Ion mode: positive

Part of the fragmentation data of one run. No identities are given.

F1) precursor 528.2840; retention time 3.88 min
528.281 100
526.284 6
525.781 5
525.276 18
519.274 5
508.285 7
503.168 5
495.572 6
493.103 5
443.204 6
440.254 5
439.490 5
433.983 5
432.246 5
394.963 7
377.095 6
376.708 6
371.665 6
367.060 5
346.216 6
341.162 5
322.070 6
319.057 5
318.074 6
301.129 5
284.947 6
272.093 5
257.077 6
251.079 5
249.040 5
219.052 5
215.126 15
215.090 5
211.094 7
89.061 6
83.046 8

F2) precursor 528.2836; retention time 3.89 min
528.285 100
526.303 3
525.776 7
525.274 25
521.922 3
516.015 3
512.344 3
508.790 6
508.286 7
496.282 4
481.535 3
481.086 3
451.974 3
443.131 3
440.245 4
436.187 3
388.736 4
379.024 3
372.177 4
309.176 2
303.183 3
300.956 3
296.054 2
283.002 3
260.162 3
245.079 2
230.104 2
230.048 2
229.136 3
218.142 3
216.141 3
215.128 7
177.118 2
146.984 2
133.086 6
121.078 3

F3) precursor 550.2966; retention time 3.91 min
550.294 100
548.322 6
548.287 7
547.788 10
547.324 15
547.275 12
537.284 7
535.318 5
530.796 7
530.281 9
529.282 4
522.469 7
509.285 4
455.963 7
421.472 5
411.250 6
387.123 5
381.691 5
376.952 6
355.236 4
351.255 7
327.983 5
307.178 6
306.985 6
302.071 6
290.116 4
250.112 4
238.177 4
227.134 6
223.133 6
215.129 14
211.063 5
209.055 5
184.072 5
142.863 6
125.097 5

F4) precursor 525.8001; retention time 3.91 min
524.252 69
523.306 58
519.308 34
508.295 58
477.127 35
476.736 35
471.326 46
463.269 35
435.259 68
427.222 38
404.996 46
391.235 36
354.201 34
347.214 51
308.194 57
283.115 34
279.166 50
278.047 41
269.168 32
253.150 32
217.159 35
216.119 51
215.123 85
189.112 72
170.027 35
121.074 100
117.995 49
101.059 47
97.099 38
89.061 72

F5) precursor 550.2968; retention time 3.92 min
550.296 100
548.781 4
548.330 4
548.292 8
547.785 10
547.296 24
546.796 4
530.301 5
529.274 4
525.278 4
515.178 4
486.780 4
459.687 5
459.551 4
455.254 4
454.763 8
432.000 4
395.202 4
365.213 5
356.119 5
355.179 4
332.891 5
331.181 5
309.184 4
301.219 7
273.154 5
262.159 5
244.196 5
236.086 4
221.164 4
215.128 4
199.144 5
149.062 4
147.040 4
89.059 9
85.049 4

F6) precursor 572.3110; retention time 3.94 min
572.315 100
570.304 7
569.811 8
569.294 19
552.819 13
550.527 5
544.259 5
534.140 5
515.161 5
510.176 5
505.201 5
486.988 7
473.554 7
471.158 6
466.119 6
439.066 6
437.252 8
435.251 5
427.201 5
367.875 8
347.211 5
271.111 6
261.132 7
258.063 5
247.055 5
235.091 6
229.141 6
222.952 5
220.093 6
215.130 8
213.088 6
203.109 5
185.135 6
173.095 5
172.094 5
129.053 6

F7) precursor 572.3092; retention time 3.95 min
572.308 100
570.800 5
570.285 11
569.806 23
569.335 8
561.322 12
552.810 9
552.320 15
537.341 7
499.738 5
493.256 5
492.990 5
484.254 7
479.015 5
471.266 5
450.766 6
449.134 5
443.140 5
420.242 6
395.001 5
393.111 5
367.113 9
351.078 5
317.686 5
307.982 5
289.104 6
231.085 7
230.082 6
215.129 25
215.056 5
199.102 5
165.093 6
159.071 5
127.008 7
102.069 8
89.059 9

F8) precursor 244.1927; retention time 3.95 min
244.192 11
228.183 5
227.186 9
226.180 100
226.118 7
220.060 8
208.139 8
204.027 8
202.032 7
180.172 15
179.006 8
174.917 6
164.142 7
163.147 15
159.002 7
156.176 5
124.113 4
121.061 5
107.083 4
102.089 5
99.044 4
95.095 6
84.960 8
81.073 4
79.053 6

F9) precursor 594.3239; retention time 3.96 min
594.323 100
592.346 14
592.307 7
591.823 9
591.329 15
589.272 4
575.368 4
574.824 7
574.335 5
566.475 4
558.027 4
547.641 4
543.706 4
482.135 5
431.247 4
431.189 4
428.158 4
394.829 6
363.076 4
358.890 4
353.246 4
347.187 4
330.038 5
309.169 4
309.025 5
305.153 4
295.116 4
277.940 4
259.155 4
227.130 4
215.128 8
211.050 7
182.120 7
177.112 5
101.061 4
89.059 8

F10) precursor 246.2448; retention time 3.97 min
246.243 100
228.233 9
227.183 15
222.955 9
215.017 9
211.205 7
209.943 5
198.190 6
189.108 9
173.129 7
168.949 7
156.140 9
154.055 11
151.108 8
102.090 8
97.097 15
88.072 9

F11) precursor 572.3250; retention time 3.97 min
570.328 15
569.805 15
569.357 16
569.304 41
563.846 23
552.825 13
518.104 13
499.163 14
491.231 14
480.027 16
479.295 12
442.254 13
439.950 15
421.038 14
395.175 14
377.022 14
347.236 19
347.197 12
315.161 20
313.036 17
271.164 14
260.163 12
257.174 15
245.069 13
228.137 17
222.891 13
216.140 46
215.130 100
207.162 15
163.041 21
149.018 12
133.085 21
123.081 14
121.077 22
101.060 12
89.061 14

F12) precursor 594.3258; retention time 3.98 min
594.323 100
592.337 12
591.375 5
591.328 12
589.047 5
578.130 5
574.328 20
564.685 5
540.544 4
484.512 4
481.267 4
480.467 5
479.292 9
465.105 4
457.980 4
436.281 4
423.885 6
409.072 5
403.249 5
392.862 6
381.144 4
364.116 4
347.206 6
263.089 5
245.041 5
229.151 5
229.120 4
228.141 4
216.135 10
215.140 16
179.150 4
163.095 4
133.085 22
130.039 4
121.074 4
81.068 4

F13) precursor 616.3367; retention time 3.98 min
616.335 100
613.321 12
558.026 33
540.006 35
477.989 13
476.000 11
455.989 16
413.973 21
393.969 16
371.970 12
351.968 11
349.974 11
332.935 14
331.951 22
329.951 16
294.938 10
292.924 9
291.939 17
290.926 13
289.945 31
288.947 18
287.947 22
285.953 25
274.926 15
269.938 12
267.940 28
266.928 10
265.950 13
248.918 22
247.932 26
245.940 39
244.929 11
243.944 10
228.912 16
212.917 35
210.920 22

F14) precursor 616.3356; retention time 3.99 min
616.339 100
614.355 13
613.838 13
613.333 21
558.012 22
540.005 45
477.992 15
475.990 47
455.988 19
413.980 14
393.970 20
351.959 15
348.420 13
334.932 14
331.956 31
309.948 11
290.927 11
289.946 26
287.953 16
285.952 11
274.939 10
269.936 11
267.939 25
254.925 11
248.983 10
248.919 13
247.931 18
246.926 21
245.936 33
243.942 23
229.921 15
215.131 17
212.923 12
210.929 13
204.977 17
185.945 14

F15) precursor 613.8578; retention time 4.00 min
611.356 83
611.311 57
610.332 63
610.282 74
605.360 66
581.317 77
579.334 71
559.845 71
540.188 63
537.157 57
516.297 69
294.105 77
287.947 71
283.106 89
261.113 69
257.053 91
237.032 60
234.081 60
217.071 89
216.097 97
212.932 66
207.057 89
200.145 100
193.125 63
193.036 69
177.105 60
137.097 74
121.075 71
113.064 83
99.044 80

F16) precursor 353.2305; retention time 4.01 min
353.229 100
351.226 16
351.180 6
351.011 6
349.001 9
335.226 5
331.376 6
328.987 9
313.951 8
310.108 10
276.117 9
273.151 6
266.170 8
250.142 10
247.924 16
246.009 6
236.152 6
197.029 11
193.087 6
172.948 9
163.134 8
145.107 6
135.076 5
134.095 9
123.080 13

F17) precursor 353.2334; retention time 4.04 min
351.215 53
351.189 100
351.161 34
351.097 29
349.004 37
321.176 36
313.177 73
311.025 58
307.197 59
303.009 37
272.088 36
268.988 37
267.947 27
246.119 44
234.151 49
233.961 27
232.922 31
227.923 27
209.045 61
204.967 44
195.134 37
193.130 29
163.080 39
133.066 27
132.927 34

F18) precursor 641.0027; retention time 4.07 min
641.008 95
639.294 34
638.381 37
637.826 46
637.383 37
633.311 100
623.029 34
617.994 34
615.144 42
604.255 51
572.595 68
567.759 34
555.271 34
553.146 34
547.075 40
543.192 42
519.957 43
518.289 37
468.571 45
455.221 32
437.053 45
430.916 38
421.182 34
360.789 38
334.153 32
325.129 46
306.908 34
295.147 40
290.176 48
279.925 43
276.080 35
231.106 37
150.973 48
149.092 40
142.020 42
133.085 35

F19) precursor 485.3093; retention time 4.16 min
485.310 100
483.251 17
482.766 5
478.261 4
469.238 10
462.801 6
458.248 5
448.493 8
442.133 4
439.061 7
429.054 4
427.153 4
399.953 4
393.692 5
383.145 4
382.219 5
373.155 6
363.150 4
362.865 4
277.085 4
276.199 4
271.100 6
260.107 4
231.149 6
224.933 4
222.074 4
213.052 4
177.108 5
173.130 5
171.075 4
163.022 6
123.085 7
121.101 5
99.011 5
91.066 7

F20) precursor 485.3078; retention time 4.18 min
485.310 100
483.744 9
483.333 11
483.287 7
483.252 13
482.773 16
477.719 7
471.280 6
465.333 5
422.030 8
412.109 6
406.733 8
395.014 7
366.206 6
364.158 6
363.015 5
348.083 6
326.952 6
317.058 5
296.113 7
294.234 8
259.128 6
257.194 8
252.972 6
243.888 6
229.071 8
227.124 6
219.142 6
215.130 5
199.144 6
189.116 5
169.124 6
168.108 10
161.097 5
159.075 8
125.101 7

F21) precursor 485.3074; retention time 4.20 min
485.308 100
483.312 5
483.269 15
480.275 6
471.312 5
443.122 6
438.230 4
437.039 5
419.173 6
412.131 11
406.321 5
403.146 8
387.157 5
376.016 5
358.078 7
333.154 8
273.096 9
233.195 5
220.060 7
218.099 5
199.134 8
197.078 5
194.057 5
185.027 5
183.094 6
175.064 5
171.080 5
151.138 5
123.043 5
107.084 7
93.057 13
91.076 6

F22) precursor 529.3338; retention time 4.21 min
529.334 100
527.385 8
527.296 7
527.169 7
521.296 14
517.661 9
471.215 8
466.923 7
454.262 6
441.170 6
406.177 9
395.213 11
373.197 6
367.055 6
366.233 5
354.925 6
338.123 7
301.099 7
287.087 7
279.161 5
278.974 8
275.017 10
267.090 15
251.094 10
227.141 6
211.063 15
205.082 8
199.066 5
193.112 9
185.130 9
153.068 10
144.085 9
137.101 9
123.004 8
121.066 9
105.068 7

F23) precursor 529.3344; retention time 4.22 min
529.334 100
527.336 6
527.254 10
512.376 6
510.840 5
507.270 6
498.244 6
492.174 5
482.992 5
482.200 6
472.188 5
469.227 6
455.038 7
448.661 7
433.131 5
383.074 10
381.219 5
353.124 4
343.299 4
297.150 6
291.087 4
273.075 5
271.099 6
247.118 6
246.071 5
227.036 5
215.998 7
206.927 4
202.135 5
177.117 5
167.121 6
165.092 4
161.097 6
134.079 8
107.059 10
102.068 9

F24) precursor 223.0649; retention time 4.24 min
223.068 100
215.985 13
209.016 30
207.020 9
197.010 18
191.001 29
185.887 12
184.990 10
150.008 15
128.046 11
81.069 10

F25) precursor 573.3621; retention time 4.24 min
573.365 100
571.315 12
566.373 4
554.316 5
549.323 4
536.975 4
532.126 4
515.026 4
514.783 6
505.179 6
501.077 4
485.154 5
484.991 4
472.008 5
437.952 6
397.257 4
391.218 4
382.999 4
333.131 7
331.154 4
329.178 6
328.233 5
314.984 5
309.920 4
306.989 5
298.169 5
278.006 6
274.178 4
248.077 4
234.918 6
213.149 9
193.091 5
133.104 4
131.068 5
89.052 5
87.039 6

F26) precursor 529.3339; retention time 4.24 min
529.342 100
527.284 8
521.789 8
517.800 8
511.261 7
506.137 7
500.270 9
495.319 8
491.372 8
467.091 8
423.284 8
411.081 7
409.504 10
395.967 6
382.150 8
367.163 9
362.170 7
356.109 6
346.259 7
345.192 13
344.141 7
326.955 7
293.140 6
284.110 7
275.151 11
255.158 6
254.181 7
250.112 11
219.142 6
215.058 8
206.121 8
205.086 6
151.074 6
141.095 8
99.043 6
89.055 8

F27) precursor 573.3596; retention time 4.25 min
573.361 100
571.345 8
571.294 7
570.903 6
569.780 5
564.810 6
560.344 6
557.284 7
556.958 5
535.056 5
529.650 6
527.281 6
515.000 5
454.999 7
447.019 5
445.894 5
438.989 5
417.024 5
409.192 5
405.073 5
398.117 7
385.226 6
351.952 5
321.148 4
287.131 6
285.192 4
263.126 6
255.156 8
247.879 6
236.884 6
236.085 6
234.097 5
200.999 5
133.085 5
125.095 5
89.059 4

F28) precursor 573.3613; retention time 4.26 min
573.359 100
571.443 4
571.394 4
571.336 14
560.749 3
528.986 3
527.172 3
526.488 4
525.546 3
511.284 3
507.124 3
505.087 3
486.026 3
467.022 3
449.196 3
447.057 4
441.198 4
423.946 3
410.138 6
400.055 3
379.293 3
368.667 3
343.141 3
314.097 3
300.111 3
296.119 3
295.077 4
243.170 4
197.122 4
183.059 3
177.113 5
159.106 6
155.111 3
151.112 4
133.085 3
121.077 3

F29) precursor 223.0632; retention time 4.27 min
223.061 63
219.009 31
215.062 38
210.008 31
209.008 100
207.041 46
202.092 53
199.996 25
184.090 41
165.051 35
156.024 24
132.968 47
95.083 50

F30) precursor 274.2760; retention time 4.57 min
274.275 100
270.120 4
264.935 3
257.269 4
257.220 4
256.260 12
255.216 7
251.909 4
231.981 4
230.248 3
226.194 3
187.156 4
109.103 5
88.075 4

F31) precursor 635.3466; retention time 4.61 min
635.347 100
633.364 20
633.325 23
633.251 9
632.833 11
632.366 14
632.331 16
622.025 8
614.040 7
591.044 10
590.946 8
581.967 7
570.943 9
546.972 8
517.297 10
491.724 11
428.247 9
407.194 9
387.210 7
351.038 7
347.204 8
335.213 7
305.165 7
288.065 10
259.159 10
254.931 7
253.050 7
250.136 7
233.185 7
226.060 7
221.038 7
216.133 10
215.129 26
189.045 8
181.058 10
172.109 7

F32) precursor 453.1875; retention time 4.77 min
453.194 100
451.247 7
445.006 6
431.151 7
431.079 6
407.039 11
393.221 6
388.453 7
385.111 11
349.162 10
343.274 5
339.045 8
330.117 6
322.262 6
318.083 7
307.188 8
301.090 11
285.100 5
283.039 8
281.964 6
253.144 7
251.151 7
248.071 7
247.083 11
213.145 8
177.002 6
176.052 6
172.146 9
171.139 19
158.093 12
147.101 6
147.084 11
145.105 8
98.974 8

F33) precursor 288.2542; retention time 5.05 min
288.255 100
270.241 14
269.266 8
265.895 6
253.140 5
250.074 9
245.097 6
227.202 8
220.900 7
198.032 5
190.168 5
183.179 4
182.077 7
171.053 8
166.084 6
160.082 5
158.995 5
155.000 5
137.061 9
129.025 5
125.081 7
123.113 7
113.058 8
108.086 4
107.084 8
106.087 46
88.074 16

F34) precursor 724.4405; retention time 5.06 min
722.354 5
721.933 5
721.366 4
707.865 4
707.387 5
690.318 5
647.848 5
606.822 5
516.772 5
515.305 4
499.084 4
489.263 4
486.098 4
475.516 5
439.197 4
438.825 4
438.193 25
437.191 100
437.123 5
430.126 4
420.295 6
412.010 4
389.017 4
373.212 5
329.215 4
317.032 4
281.187 4
243.123 4
225.045 4
215.118 5
191.941 4
190.124 5
181.050 5
153.090 5
99.041 5
93.072 5

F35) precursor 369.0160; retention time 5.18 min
367.207 49
358.016 63
349.968 45
349.131 59
348.996 100
324.070 57
312.210 73
311.198 47
310.948 61
294.224 39
292.989 57
289.896 51
287.125 45
273.311 39
261.017 45
251.928 41
247.938 78
247.138 69
241.159 88
227.925 39
222.080 65
207.006 69
205.097 47
132.981 67
119.003 45
107.087 78

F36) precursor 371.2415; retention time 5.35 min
369.008 46
358.257 37
357.986 32
350.129 39
350.012 38
349.006 74
348.669 33
344.731 32
343.097 37
332.106 33
329.983 32
327.999 100
317.213 29
294.025 40
290.703 37
288.063 34
268.263 83
247.931 39
217.165 32
161.018 29
118.999 28
105.064 33

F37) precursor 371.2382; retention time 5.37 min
369.315 23
369.176 23
369.025 30
360.010 49
356.143 23
351.959 23
349.997 30
349.000 100
348.740 39
348.714 31
348.005 30
339.758 23
339.000 73
327.100 29
317.997 33
312.078 27
308.036 22
306.664 28
297.985 30
297.680 23
295.229 22
280.971 33
269.264 38
268.252 28
247.934 23
229.921 51
207.955 28
179.053 24
145.096 43
127.108 27
106.084 26
85.103 24

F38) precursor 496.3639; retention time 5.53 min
496.364 100
494.272 6
493.786 7
493.202 6
478.358 12
471.180 5
467.231 6
461.525 5
454.956 6
451.037 7
447.105 8
437.209 8
435.259 8
421.158 11
419.199 7
417.181 7
404.109 8
388.083 6
385.079 8
384.206 8
361.412 8
336.798 6
311.222 6
291.187 8
291.074 7
237.150 8
236.152 16
207.061 8
189.148 9
188.096 5
172.122 7
168.073 5
164.114 7
136.049 5
129.091 9
126.104 7

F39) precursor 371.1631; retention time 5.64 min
371.165 100
369.203 6
358.003 14
349.059 8
349.010 6
348.231 6
347.831 8
345.210 6
331.945 5
330.994 5
330.198 7
329.000 9
314.105 5
311.948 6
294.080 6
290.933 7
290.098 6
277.205 8
276.933 6
269.083 9
268.938 11
255.247 5
255.149 16
254.953 8
252.008 8
247.935 13
243.952 8
239.131 6
233.074 9
231.154 6
216.001 6
209.152 7
184.123 7

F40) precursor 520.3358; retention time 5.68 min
520.337 63
517.973 9
517.829 13
517.351 21
517.317 15
517.272 10
502.313 9
498.204 9
474.516 13
474.260 11
471.053 10
462.189 8
461.111 7
457.724 8
455.558 18
434.009 9
427.169 12
412.157 8
404.236 10
383.169 8
373.306 16
355.237 9
342.864 7
300.927 9
288.163 9
249.117 7
245.221 8
241.145 7
213.042 11
209.116 8
197.082 12
185.076 14
184.072 100
145.065 9
133.086 9
109.105 9
